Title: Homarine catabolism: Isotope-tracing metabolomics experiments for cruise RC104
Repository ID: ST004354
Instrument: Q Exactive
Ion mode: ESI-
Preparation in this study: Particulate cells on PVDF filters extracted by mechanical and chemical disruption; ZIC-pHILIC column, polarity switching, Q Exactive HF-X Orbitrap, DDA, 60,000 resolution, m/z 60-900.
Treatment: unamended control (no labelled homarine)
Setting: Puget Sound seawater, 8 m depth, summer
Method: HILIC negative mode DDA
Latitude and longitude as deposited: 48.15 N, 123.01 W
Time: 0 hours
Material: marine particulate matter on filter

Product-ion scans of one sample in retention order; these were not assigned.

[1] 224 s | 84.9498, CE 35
Top (over 70%):
84.950
Low (up to 10%):
68.955

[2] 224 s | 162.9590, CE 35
Top (over 70%):
56.995
High (30 to 70%):
122.966
Mid (10 to 30%):
140.977 / 121.051
Low (up to 10%):
162.959 / 136.050 / 135.044 / 120.055 / 96.987 / 95.060 / 82.040 / 78.917 / 61.987

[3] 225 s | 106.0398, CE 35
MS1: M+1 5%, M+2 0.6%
Top (over 70%):
106.040
Mid (10 to 30%):
65.013 / 64.018
Low (up to 10%):
79.029 / 70.094 / 59.995

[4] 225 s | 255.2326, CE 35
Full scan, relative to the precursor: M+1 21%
Top (over 70%):
255.233

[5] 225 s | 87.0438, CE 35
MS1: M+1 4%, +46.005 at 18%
Top (over 70%):
87.044
Low (up to 10%):
78.603 / 77.114 / 75.498 / 72.924 / 72.326 / 72.273 / 63.459 / 61.417 / 58.697 / 57.208 / 54.138

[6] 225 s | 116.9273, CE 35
Top (over 70%):
116.927
Mid (10 to 30%):
99.925
Low (up to 10%):
90.009 / 73.028

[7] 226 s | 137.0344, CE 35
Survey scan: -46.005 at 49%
Top (over 70%):
93.045
High (30 to 70%):
79.956
Mid (10 to 30%):
137.035
Low (up to 10%):
108.020 / 66.034 / 65.997 / 64.969

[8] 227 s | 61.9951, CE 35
Top (over 70%):
61.987
High (30 to 70%):
61.995
Low (up to 10%):
60.992

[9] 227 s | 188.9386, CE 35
Top (over 70%):
188.939 / 56.995
Mid (10 to 30%):
59.984
Low (up to 10%):
162.959 / 148.961 / 147.067 / 106.040 / 82.953

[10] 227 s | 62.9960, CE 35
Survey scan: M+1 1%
Top (over 70%):
62.996
Low (up to 10%):
60.992

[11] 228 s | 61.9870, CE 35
Top (over 70%):
61.987
High (30 to 70%):
61.995
Low (up to 10%):
60.992

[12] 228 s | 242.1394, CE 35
Top (over 70%):
242.139 / 130.086
Mid (10 to 30%):
221.904 / 221.893 / 61.987
Low (up to 10%):
218.975 / 162.133 / 136.887 / 126.128 / 114.949 / 109.114 / 83.049 / 75.874 / 63.894 / 50.020

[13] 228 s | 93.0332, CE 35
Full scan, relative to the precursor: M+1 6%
Top (over 70%):
93.033
Low (up to 10%):
74.990 / 73.010 / 66.034 / 65.997 / 65.038 / 65.013

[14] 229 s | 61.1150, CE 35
Top (over 70%):
60.992

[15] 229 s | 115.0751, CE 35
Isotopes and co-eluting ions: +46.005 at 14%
Top (over 70%):
115.075
Mid (10 to 30%):
97.930 / 71.049
Low (up to 10%):
75.998 / 75.900 / 74.992 / 73.040 / 71.013 / 59.890 / 59.013 / 54.014

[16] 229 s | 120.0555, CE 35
Top (over 70%):
120.056
Low (up to 10%):
79.029 / 67.037 / 65.997 / 61.987

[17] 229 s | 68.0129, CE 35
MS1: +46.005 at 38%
Top (over 70%):
68.013
High (30 to 70%):
50.002
Low (up to 10%):
66.446 / 65.997 / 61.545 / 58.364 / 58.006 / 56.707 / 53.297 / 51.412 / 50.831

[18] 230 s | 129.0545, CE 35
Top (over 70%):
129.054 / 83.049
High (30 to 70%):
119.089 / 111.044 / 85.065 / 76.916

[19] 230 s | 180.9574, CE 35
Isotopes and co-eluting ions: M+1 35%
Top (over 70%):
74.993
High (30 to 70%):
140.965
Mid (10 to 30%):
158.975
Low (up to 10%):
180.958 / 172.064 / 95.975 / 82.933 / 82.096 / 80.916 / 78.958 / 75.993 / 61.070

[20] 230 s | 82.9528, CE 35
Top (over 70%):
82.953
Low (up to 10%):
66.958

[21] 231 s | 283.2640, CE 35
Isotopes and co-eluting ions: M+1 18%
Top (over 70%):
283.264

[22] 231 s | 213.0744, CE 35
Top (over 70%):
213.078
Mid (10 to 30%):
149.116 / 64.969
Low (up to 10%):
157.015 / 156.012 / 148.112 / 147.100 / 146.097 / 142.004 / 141.001 / 137.046 / 136.043 / 93.053 / 93.033 / 92.049 / 66.965 / 65.968 / 63.961

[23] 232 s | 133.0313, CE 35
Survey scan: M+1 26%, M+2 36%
Top (over 70%):
93.000
High (30 to 70%):
133.032
Mid (10 to 30%):
106.040 / 92.032 / 91.029 / 80.964 / 74.990 / 65.013
Low (up to 10%):
104.071 / 95.919 / 82.040 / 67.029

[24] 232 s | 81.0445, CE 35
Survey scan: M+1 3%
Top (over 70%):
81.045
Mid (10 to 30%):
65.013
Low (up to 10%):
78.958 / 64.018

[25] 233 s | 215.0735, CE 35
Top (over 70%):
215.074
Mid (10 to 30%):
149.116 / 66.965 / 65.957
Low (up to 10%):
172.002 / 171.019 / 159.011 / 158.007 / 149.060 / 147.100 / 144.008 / 144.000 / 143.005 / 142.996 / 139.042 / 138.039 / 112.015 / 93.053 / 92.049 / 85.028 / 64.969

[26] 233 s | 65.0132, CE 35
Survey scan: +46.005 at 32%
Top (over 70%):
65.013
Low (up to 10%):
64.969 / 64.006

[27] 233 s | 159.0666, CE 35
Top (over 70%):
78.918
High (30 to 70%):
159.066 / 118.941
Mid (10 to 30%):
132.056 / 118.040 / 115.075 / 106.040 / 93.053 / 74.993 / 65.013
Low (up to 10%):
136.952 / 113.096 / 97.065 / 85.028 / 79.956 / 61.987 / 59.013

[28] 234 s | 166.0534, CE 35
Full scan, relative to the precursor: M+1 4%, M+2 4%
Top (over 70%):
166.053
High (30 to 70%):
79.956
Low (up to 10%):
80.964

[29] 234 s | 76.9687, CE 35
Top (over 70%):
76.969
Low (up to 10%):
59.984 / 59.966

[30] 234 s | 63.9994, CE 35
Top (over 70%):
63.999
Low (up to 10%):
50.666

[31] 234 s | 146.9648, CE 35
Top (over 70%):
61.987
Low (up to 10%):
119.024 / 105.045

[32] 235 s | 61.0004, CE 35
Top (over 70%):
60.992

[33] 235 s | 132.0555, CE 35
Top (over 70%):
132.056 / 91.029 / 67.029
High (30 to 70%):
105.045
Mid (10 to 30%):
93.000 / 81.045 / 77.013 / 65.013
Low (up to 10%):
85.930 / 80.029

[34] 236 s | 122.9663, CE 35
Top (over 70%):
81.045
High (30 to 70%):
56.995
Mid (10 to 30%):
89.079 / 82.029 / 79.956 / 75.900 / 59.986 / 59.984 / 58.029 / 50.993

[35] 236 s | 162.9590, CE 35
Top (over 70%):
56.995
High (30 to 70%):
122.966 / 121.051
Mid (10 to 30%):
162.960 / 140.977
Low (up to 10%):
136.051 / 135.044 / 120.056 / 118.991 / 95.060 / 82.040 / 66.009 / 65.013 / 61.987

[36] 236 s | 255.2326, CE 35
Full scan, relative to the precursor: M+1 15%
Top (over 70%):
255.233

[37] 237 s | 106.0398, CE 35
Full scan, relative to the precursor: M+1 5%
Top (over 70%):
106.040
Mid (10 to 30%):
65.013 / 64.018
Low (up to 10%):
79.029 / 59.995

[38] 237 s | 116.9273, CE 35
Top (over 70%):
116.927
Mid (10 to 30%):
99.925
Low (up to 10%):
90.009 / 73.028

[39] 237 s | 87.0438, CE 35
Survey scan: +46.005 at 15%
Top (over 70%):
87.044
Low (up to 10%):
78.478 / 77.282 / 66.986 / 63.948 / 58.449 / 55.431 / 54.373 / 50.117

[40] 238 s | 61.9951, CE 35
Top (over 70%):
61.987
High (30 to 70%):
61.995
Low (up to 10%):
60.992
